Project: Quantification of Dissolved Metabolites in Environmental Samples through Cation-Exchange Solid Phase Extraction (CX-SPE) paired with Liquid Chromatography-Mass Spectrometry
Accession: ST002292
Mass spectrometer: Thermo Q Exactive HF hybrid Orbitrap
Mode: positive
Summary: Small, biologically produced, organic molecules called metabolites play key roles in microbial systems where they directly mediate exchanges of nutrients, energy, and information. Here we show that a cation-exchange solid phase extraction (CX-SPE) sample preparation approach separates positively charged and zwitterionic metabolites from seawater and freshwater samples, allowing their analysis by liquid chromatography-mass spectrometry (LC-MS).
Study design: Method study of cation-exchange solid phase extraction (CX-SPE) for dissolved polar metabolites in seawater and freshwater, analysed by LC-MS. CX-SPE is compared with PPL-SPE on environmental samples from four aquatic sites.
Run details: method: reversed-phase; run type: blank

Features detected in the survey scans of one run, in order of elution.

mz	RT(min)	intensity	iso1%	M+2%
91.030	15.41	1.2e5	-	-
110.522	15.47	9.4e4	-	-
130.159	15.48	6.2e4	-	-
758.223	15.50	1.2e5	66	47
101.116	15.51	3.3e5	-	-
110.522	15.55	8.1e4	-	-
91.030	15.57	1.2e5	-	-
110.522	15.59	8.6e4	-	-
206.154	15.60	2.6e5	-	-
415.212	15.67	1.0e5	-	-
110.522	15.72	7.5e4	-	-
568.567	15.79	2.5e5	37	8
264.160	15.82	1.3e5	-	-
832.241	15.84	7.0e4	75	53
110.522	15.87	6.7e4	-	-
152.107	15.88	2.4e5	-	-
107.050	15.89	4.5e5	-	-
155.154	15.92	2.8e5	-	-
132.102	16.01	1.9e5	-	-
223.988	16.30	2.4e5	-	-
596.598	16.34	6.4e4	48	-
181.012	16.38	1.5e5	-	-
825.774	16.78	6.9e4	29	-
824.771	16.79	1.0e5	-	-
203.934	16.83	6.7e4	-	-
233.201	16.84	9.8e4	-	-
268.064	16.88	7.0e4	-	-
162.907	16.89	1.0e5	-	-
852.802	17.06	9.2e4	-	-
97.084	17.07	9.9e4	-	-
187.126	17.10	3.2e5	-	-
229.068	17.10	2.3e5	-	-
260.149	17.27	3.5e5	-	-
214.180	17.27	1.0e5	-	-
283.135	17.28	6.9e4	-	-
228.084	17.33	1.6e5	-	-
284.041	17.33	9.3e4	-	-
432.239	17.38	1.1e5	-	-
233.111	17.52	9.0e4	14	-
217.106	17.55	7.1e4	-	-
392.134	17.56	6.8e4	-	-
250.178	17.59	1.3e5	-	-
210.113	17.60	6.4e4	-	-
397.090	17.64	9.4e4	-	-
210.113	17.66	6.0e4	-	-
450.140	17.76	7.3e4	-	-
144.982	17.84	5.1e5	-	-
365.230	17.84	9.1e4	-	-
458.197	17.84	6.5e4	-	-
94.066	17.87	4.5e5	-	-
395.241	17.88	9.0e4	-	-
437.215	17.88	7.1e4	-	-
250.090	17.88	6.3e4	-	-
214.122	17.89	7.6e4	-	-
122.097	17.90	3.9e5	-	-
226.200	17.90	3.6e5	-	-
455.095	17.91	6.7e4	-	-
108.081	17.94	2.0e5	-	-
129.102	17.97	4.5e5	-	-
181.145	17.97	4.3e5	-	-
114.092	17.97	4.2e5	-	-
123.092	17.97	4.1e5	-	-
182.165	17.97	3.8e5	-	-
127.106	17.97	3.7e5	-	-
137.107	17.97	3.6e5	-	-
207.161	17.97	3.3e5	-	-
195.160	17.97	3.2e5	-	-
220.156	17.97	3.1e5	-	-
193.145	17.97	3.1e5	-	-
173.082	17.97	3.0e5	-	-
222.171	17.97	2.9e5	-	-
183.124	17.97	2.9e5	-	-
169.145	17.97	2.8e5	-	-
208.156	17.97	2.8e5	-	-
168.150	17.97	2.8e5	-	-
178.134	17.97	2.6e5	-	-
101.108	17.97	2.6e5	-	-
218.140	17.97	2.5e5	-	-
156.113	17.97	2.4e5	-	-
162.103	17.97	2.4e5	-	-
221.176	17.97	2.2e5	-	-
210.135	17.97	2.2e5	-	-
222.518	17.97	2.2e5	-	-
196.156	17.97	2.2e5	-	-
182.129	17.97	2.1e5	-	-
195.124	17.97	2.0e5	-	-
203.104	17.97	2.0e5	-	-
183.160	17.97	2.0e5	-	-
222.098	17.97	1.9e5	-	-
158.129	17.97	1.8e5	-	-
222.135	17.97	1.8e5	-	-
205.145	17.97	1.8e5	-	-
245.151	17.97	1.8e5	-	-
117.102	17.97	1.7e5	-	-
171.124	17.97	1.7e5	-	-
235.167	17.97	1.6e5	-	-
259.167	17.97	1.6e5	-	-
247.167	17.97	1.5e5	-	-
170.129	17.97	1.5e5	-	-
207.124	17.97	1.5e5	-	-
